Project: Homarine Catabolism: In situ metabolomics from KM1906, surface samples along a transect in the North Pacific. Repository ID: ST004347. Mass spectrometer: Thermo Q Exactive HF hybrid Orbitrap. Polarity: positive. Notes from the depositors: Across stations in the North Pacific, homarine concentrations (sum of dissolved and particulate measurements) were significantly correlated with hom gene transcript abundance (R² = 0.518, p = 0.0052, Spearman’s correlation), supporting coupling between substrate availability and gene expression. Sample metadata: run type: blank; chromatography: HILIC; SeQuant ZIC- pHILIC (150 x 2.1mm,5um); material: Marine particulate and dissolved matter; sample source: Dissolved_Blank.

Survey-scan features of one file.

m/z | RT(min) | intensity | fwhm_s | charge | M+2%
142.004 | 1.68 | 2.5e4 | 14 | - | -
237.185 | 1.68 | 2.3e4 | 12 | - | -
268.212 | 1.70 | 9.9e4 | 9 | - | -
183.138 | 1.70 | 8.3e4 | 9 | - | -
211.133 | 1.70 | 8.0e4 | 14 | - | -
216.096 | 1.70 | 6.1e4 | 25 | - | -
244.155 | 1.70 | 5.7e4 | 15 | - | -
225.149 | 1.70 | 5.2e4 | 17 | - | -
155.070 | 1.70 | 5.0e4 | 8 | - | -
177.112 | 1.70 | 4.8e4 | 15 | - | -
113.060 | 1.70 | 4.3e4 | 17 | - | -
186.113 | 1.70 | 4.0e4 | 10 | - | -
213.113 | 1.70 | 3.9e4 | 8 | - | -
282.191 | 1.70 | 3.6e4 | 10 | - | -
135.117 | 1.70 | 3.6e4 | 11 | - | -
143.107 | 1.70 | 3.1e4 | 9 | - | -
294.228 | 1.70 | 3.1e4 | 11 | - | -
241.134 | 1.70 | 2.8e4 | 8 | - | -
177.091 | 1.70 | 2.7e4 | 9 | - | -
296.243 | 1.71 | 1.3e5 | 7 | - | -
262.165 | 1.71 | 1.2e5 | 10 | - | -
101.097 | 1.71 | 1.0e5 | 8 | - | -
115.076 | 1.71 | 9.7e4 | 12 | - | -
233.079 | 1.71 | 8.1e4 | 5 | - | -
230.140 | 1.71 | 7.7e4 | 46 | - | -
111.081 | 1.71 | 7.5e4 | 17 | - | -
300.217 | 1.71 | 7.0e4 | 11 | - | -
178.123 | 1.71 | 6.7e4 | 28 | - | -
174.113 | 1.71 | 6.2e4 | 8 | - | -
274.202 | 1.71 | 5.9e4 | 16 | - | -
206.139 | 1.71 | 5.5e4 | 9 | - | -
200.165 | 1.71 | 5.2e4 | 12 | - | -
77.039 | 1.71 | 4.6e4 | 14 | - | -
237.149 | 1.71 | 4.4e4 | 10 | - | -
150.128 | 1.71 | 4.0e4 | 14 | - | -
177.128 | 1.71 | 3.4e4 | 12 | - | -
229.144 | 1.71 | 3.1e4 | 6 | - | -
222.134 | 1.71 | 3.0e4 | 7 | - | -
281.129 | 1.71 | 2.7e4 | 6 | - | -
148.097 | 1.73 | 5.5e4 | 8 | - | -
111.045 | 1.73 | 4.9e4 | 9 | - | -
216.123 | 1.73 | 4.5e4 | 15 | - | -
133.101 | 1.73 | 4.3e4 | 11 | - | -
145.122 | 1.73 | 3.9e4 | 5 | - | -
199.170 | 1.73 | 3.8e4 | 26 | - | -
106.053 | 1.73 | 3.6e4 | 21 | - | -
81.071 | 1.73 | 3.3e4 | 15 | - | -
202.108 | 1.73 | 3.2e4 | 5 | - | -
354.052 | 1.73 | 3.0e4 | 73 | - | -
288.217 | 1.73 | 2.9e4 | 17 | - | -
199.054 | 1.73 | 2.6e4 | 30 | - | -
83.086 | 1.74 | 8.9e4 | 8 | - | -
200.128 | 1.74 | 8.6e4 | 9 | - | -
97.065 | 1.74 | 8.2e4 | 20 | - | -
165.091 | 1.74 | 7.4e4 | 16 | - | -
157.086 | 1.74 | 4.8e4 | 7 | - | -
93.070 | 1.74 | 4.2e4 | 19 | - | -
290.233 | 1.74 | 3.8e4 | 8 | - | -
98.061 | 1.74 | 2.7e4 | 8 | - | -
242.176 | 1.74 | 2.6e4 | 16 | - | -
252.067 | 1.76 | 1.1e5 | 7 | - | -
130.123 | 1.76 | 1.1e5 | 7 | - | -
123.117 | 1.76 | 9.8e4 | 17 | - | -
209.154 | 1.76 | 7.2e4 | 18 | - | -
202.123 | 1.76 | 6.8e4 | 16 | - | -
136.112 | 1.76 | 6.6e4 | 9 | - | -
226.144 | 1.76 | 6.4e4 | 25 | - | -
197.117 | 1.76 | 6.3e4 | 13 | - | -
119.086 | 1.76 | 6.2e4 | 24 | - | -
227.164 | 1.76 | 6.0e4 | 17 | - | -
210.134 | 1.76 | 5.4e4 | 11 | - | -
232.155 | 1.76 | 5.3e4 | 14 | - | -
170.154 | 1.76 | 5.1e4 | 12 | - | -
228.160 | 1.76 | 4.6e4 | 14 | - | -
204.123 | 1.76 | 4.5e4 | 7 | - | -
290.197 | 1.76 | 4.4e4 | 13 | - | -
260.186 | 1.76 | 4.4e4 | 19 | - | -
227.128 | 1.76 | 4.2e4 | 14 | - | -
424.264 | 1.76 | 3.7e4 | 76 | - | -
250.123 | 1.76 | 3.2e4 | 8 | - | -
168.138 | 1.78 | 1.2e5 | 14 | - | -
218.139 | 1.78 | 1.2e5 | 8 | - | -
268.145 | 1.78 | 1.1e5 | 8 | - | -
164.107 | 1.78 | 1.0e5 | 8 | - | -
241.228 | 1.78 | 9.6e4 | 8 | - | -
166.144 | 1.78 | 7.8e4 | 6 | - | -
89.072 | 1.78 | 7.7e4 | 9 | - | -
252.144 | 1.78 | 4.3e4 | 6 | - | -
226.200 | 1.78 | 4.2e4 | 11 | - | -
232.191 | 1.78 | 4.2e4 | 14 | - | -
268.154 | 1.78 | 4.0e4 | 11 | - | -
249.160 | 1.78 | 2.9e4 | 6 | - | -
294.076 | 1.78 | 2.6e4 | 10 | - | -
179.128 | 1.79 | 1.2e5 | 7 | - | -
151.112 | 1.79 | 7.6e4 | 12 | - | -
172.146 | 1.79 | 5.9e4 | 8 | - | -
379.332 | 1.79 | 5.5e4 | 4 | - | -
145.134 | 1.79 | 4.4e4 | 8 | - | -
180.139 | 1.79 | 4.4e4 | 9 | - | -
99.045 | 1.79 | 3.4e4 | 18 | - | -
99.092 | 1.79 | 3.3e4 | 9 | - | -
187.127 | 1.79 | 3.3e4 | 18 | - | -
293.129 | 1.79 | 3.2e4 | 8 | - | -
476.307 | 1.81 | 3.8e4 | 6 | - | -
246.128 | 1.81 | 3.5e4 | 12 | - | -
113.097 | 1.81 | 3.1e4 | 6 | - | -
141.091 | 1.82 | 8.4e4 | 11 | - | -
234.092 | 1.82 | 6.1e4 | 13 | - | -
209.139 | 1.82 | 5.9e4 | 4 | - | -
224.149 | 1.82 | 4.4e4 | 12 | - | -
200.091 | 1.82 | 4.0e4 | 9 | - | -
179.092 | 1.83 | 1.2e5 | 7 | - | -
432.281 | 1.83 | 1.0e5 | 10 | - | -
139.076 | 1.83 | 1.0e5 | 14 | - | -
166.123 | 1.83 | 9.1e4 | 14 | - | -
214.123 | 1.83 | 8.0e4 | 7 | - | -
237.196 | 1.83 | 7.8e4 | 16 | - | -
122.097 | 1.83 | 7.7e4 | 14 | - | -
228.196 | 1.83 | 6.8e4 | 110 | - | -
154.123 | 1.83 | 6.8e4 | 21 | - | -
313.144 | 1.83 | 6.6e4 | 116 | - | -
135.097 | 1.83 | 6.1e4 | 6 | - | -
392.288 | 1.83 | 5.1e4 | 24 | - | -
144.928 | 1.83 | 4.8e4 | 15 | - | -
137.096 | 1.83 | 4.3e4 | 21 | - | -
315.301 | 1.83 | 3.8e4 | 7 | - | -
183.522 | 1.83 | 3.8e4 | 5 | - | -
353.936 | 1.83 | 2.6e4 | 7 | - | -
209.108 | 1.85 | 1.1e5 | 13 | - | -
286.118 | 1.85 | 7.5e4 | 13 | - | -
292.097 | 1.85 | 7.3e4 | 12 | - | -
139.112 | 1.85 | 7.2e4 | 20 | - | -
247.087 | 1.85 | 7.0e4 | 9 | - | -
244.061 | 1.85 | 6.6e4 | 12 | - | -
212.107 | 1.85 | 6.5e4 | 14 | - | -
263.118 | 1.85 | 6.5e4 | 21 | - | -
274.087 | 1.85 | 5.2e4 | 16 | - | -
268.097 | 1.85 | 4.9e4 | 10 | - | -
208.128 | 1.85 | 4.8e4 | 17 | - | -
151.097 | 1.85 | 4.8e4 | 9 | - | -
286.157 | 1.85 | 4.6e4 | 9 | - | -
198.113 | 1.85 | 4.2e4 | 8 | - | -
152.144 | 1.85 | 3.8e4 | 8 | - | -
244.097 | 1.85 | 3.7e4 | 6 | - | -
127.076 | 1.85 | 3.5e4 | 23 | - | -
95.086 | 1.87 | 1.2e5 | 25 | - | -
134.090 | 1.87 | 1.2e5 | 12 | - | -
152.128 | 1.87 | 1.1e5 | 5 | - | -
229.053 | 1.87 | 9.8e4 | 14 | - | -
223.154 | 1.87 | 9.7e4 | 8 | - | -
158.097 | 1.87 | 9.5e4 | 8 | - | -
242.118 | 1.87 | 8.5e4 | 15 | - | -
229.191 | 1.87 | 8.2e4 | 7 | - | -
288.113 | 1.87 | 7.9e4 | 19 | - | -
176.107 | 1.87 | 7.8e4 | 13 | - | -
206.097 | 1.87 | 7.2e4 | 12 | - | -
346.175 | 1.87 | 6.7e4 | 17 | - | -
284.176 | 1.87 | 6.1e4 | 5 | - | -
186.149 | 1.87 | 6.0e4 | 23 | - | -
258.103 | 1.87 | 5.9e4 | 17 | - | -
108.081 | 1.87 | 5.4e4 | 16 | - | -
327.171 | 1.87 | 5.3e4 | 7 | - | -
231.050 | 1.87 | 4.7e4 | 6 | - | -
160.133 | 1.87 | 4.5e4 | 10 | - | -
133.084 | 1.87 | 4.2e4 | 10 | - | -
241.134 | 1.87 | 3.8e4 | 15 | - | -
170.097 | 1.87 | 3.6e4 | 7 | - | -
208.170 | 1.87 | 3.3e4 | 20 | - | -
348.249 | 1.88 | 7.8e4 | 6 | - | -
91.030 | 1.88 | 6.7e4 | 125 | - | -
290.269 | 1.88 | 5.7e4 | 124 | - | -
103.076 | 1.88 | 5.3e4 | 7 | - | -
159.113 | 1.88 | 5.3e4 | 6 | - | -
210.149 | 1.88 | 4.9e4 | 9 | - | -
183.149 | 1.88 | 3.2e4 | 6 | - | -
134.097 | 1.88 | 2.7e4 | 9 | - | -
262.098 | 1.90 | 1.3e5 | 17 | - | -
128.107 | 1.90 | 1.2e5 | 19 | - | -
188.107 | 1.90 | 1.1e5 | 18 | - | -
198.092 | 1.90 | 1.1e5 | 17 | - | -
220.133 | 1.90 | 7.7e4 | 36 | - | -
289.134 | 1.90 | 7.3e4 | 18 | - | -
275.082 | 1.90 | 7.2e4 | 21 | - | -
242.045 | 1.90 | 6.9e4 | 19 | - | -
118.123 | 1.90 | 5.3e4 | 17 | - | -
324.168 | 1.90 | 5.2e4 | 5 | - | -
144.102 | 1.90 | 5.0e4 | 10 | - | -
302.185 | 1.90 | 4.9e4 | 11 | - | -
236.082 | 1.90 | 4.5e4 | 6 | - | -
314.149 | 1.90 | 4.4e4 | 6 | - | -
161.060 | 1.90 | 4.4e4 | 7 | - | -
103.087 | 1.90 | 4.3e4 | 25 | - | -
129.103 | 1.90 | 4.2e4 | 10 | - | -
208.076 | 1.90 | 4.0e4 | 9 | - | -
139.988 | 1.90 | 4.0e4 | 8 | - | -
307.072 | 1.90 | 3.9e4 | 7 | - | -
278.118 | 1.91 | 4.6e4 | 15 | - | -
265.105 | 1.91 | 4.4e4 | 16 | - | -
144.081 | 1.92 | 1.0e5 | 10 | - | -
125.037 | 1.92 | 7.3e4 | 5 | - | -
